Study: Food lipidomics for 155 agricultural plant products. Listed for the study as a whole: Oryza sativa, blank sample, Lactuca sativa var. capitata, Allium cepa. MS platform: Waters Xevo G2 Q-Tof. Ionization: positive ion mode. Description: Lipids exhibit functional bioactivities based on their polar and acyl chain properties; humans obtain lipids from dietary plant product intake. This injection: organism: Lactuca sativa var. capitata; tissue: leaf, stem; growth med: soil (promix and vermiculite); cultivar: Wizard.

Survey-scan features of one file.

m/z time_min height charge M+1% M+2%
1033.849 9.36 9.9e2 - - -
712.487 9.36 8.8e2 - - -
1347.258 9.36 8.0e2 1 86 41
1330.222 9.36 6.2e2 - - -
683.646 9.36 5.9e2 - - -
1525.330 9.36 4.5e2 - - -
392.284 9.36 3.9e2 - - -
1361.278 9.36 3.8e2 - - -
546.499 9.36 3.2e2 - - -
682.655 9.36 1.2e3 - - -
537.441 9.36 7.2e2 - - -
1513.350 9.36 5.9e2 - - -
1347.276 9.36 4.9e2 - - -
778.747 9.36 4.7e2 - - -
338.342 9.36 4.2e2 - - -
735.688 9.37 4.9e2 - - -
909.647 9.37 3.8e2 - - -
880.817 9.37 8.3e2 - - -
860.816 9.37 5.8e2 1 33 -
723.671 9.37 5.2e2 - - -
399.393 9.37 4.4e2 - - -
688.510 9.37 4.0e2 - - -
888.771 9.37 3.5e2 - - -
829.713 9.38 8.1e2 - - -
562.533 9.38 6.2e2 - - -
823.727 9.38 4.2e2 - - -
785.534 9.38 3.8e2 - - -
391.283 9.38 1.5e3 - - -
820.767 9.38 9.6e2 1 30 -
736.685 9.38 7.1e2 - - -
758.567 9.38 6.2e2 - - -
1371.271 9.38 5.6e2 1 74 86
696.453 9.38 4.9e2 - - -
682.628 9.38 4.5e2 - - -
432.343 9.38 3.7e2 - - -
871.569 9.38 1.2e3 1 86 -
169.138 9.38 4.8e2 - - -
699.601 9.38 4.5e2 - - -
411.394 9.38 4.1e2 - - -
697.480 9.38 3.7e2 - - -
169.130 9.38 3.6e2 - - -
147.933 9.39 1.3e3 - - -
170.131 9.39 1.2e3 - - -
149.933 9.39 1.0e3 - - -
695.458 9.39 6.0e2 - - -
689.502 9.39 3.4e2 - - -
217.194 9.39 3.0e2 - - -
714.501 9.39 1.3e3 - - -
880.806 9.39 4.7e2 - - -
691.531 9.39 4.7e2 - - -
894.556 9.39 4.1e2 - - -
724.686 9.39 3.9e2 - - -
780.771 9.39 3.5e2 - - -
904.823 9.40 8.0e2 1 70 -
872.558 9.40 6.0e2 - - -
1034.899 9.40 3.5e2 - - -
190.961 9.41 9.0e2 - - -
170.123 9.41 6.7e2 - - -
784.541 9.41 5.1e2 - - -
1331.241 9.41 4.2e2 - - -
1347.242 9.41 3.4e2 - - -
783.520 9.41 3.2e2 - - -
696.656 9.41 1.3e3 - - -
1359.265 9.41 1.0e3 1 83 -
715.499 9.41 7.2e2 - - -
904.832 9.41 7.0e2 1 79 -
758.579 9.41 7.0e2 - - -
695.471 9.41 5.1e2 - - -
1371.226 9.41 4.6e2 - - -
893.513 9.41 4.5e2 - - -
782.570 9.41 4.4e2 - - -
167.036 9.41 4.0e2 - - -
909.647 9.42 5.1e2 - - -
130.053 9.42 3.5e2 - - -
893.533 9.42 6.5e2 - - -
695.449 9.42 3.6e2 - - -
709.656 9.42 3.3e2 - - -
995.875 9.43 5.0e2 - - -
722.670 9.43 3.6e2 - - -
1006.894 9.43 8.3e2 1 70 -
735.671 9.43 6.2e2 - - -
785.524 9.43 6.1e2 - - -
713.487 9.43 4.5e2 - - -
905.846 9.43 4.4e2 - - -
737.692 9.43 3.4e2 - - -
535.423 9.43 3.3e2 - - -
690.497 9.44 1.3e3 - - -
820.782 9.44 7.7e2 - - -
425.800 9.44 4.6e2 - - -
736.698 9.44 3.2e2 - - -
992.945 9.44 3.1e2 - - -
536.436 9.44 1.1e3 - - -
410.378 9.45 9.3e2 - - -
990.930 9.45 8.2e2 - - -
980.860 9.45 4.5e2 - - -
930.835 9.45 3.1e2 - - -
188.962 9.45 7.8e2 - - -
169.136 9.45 4.9e2 - - -
904.821 9.45 7.6e2 - - -
688.493 9.45 5.6e2 - - -
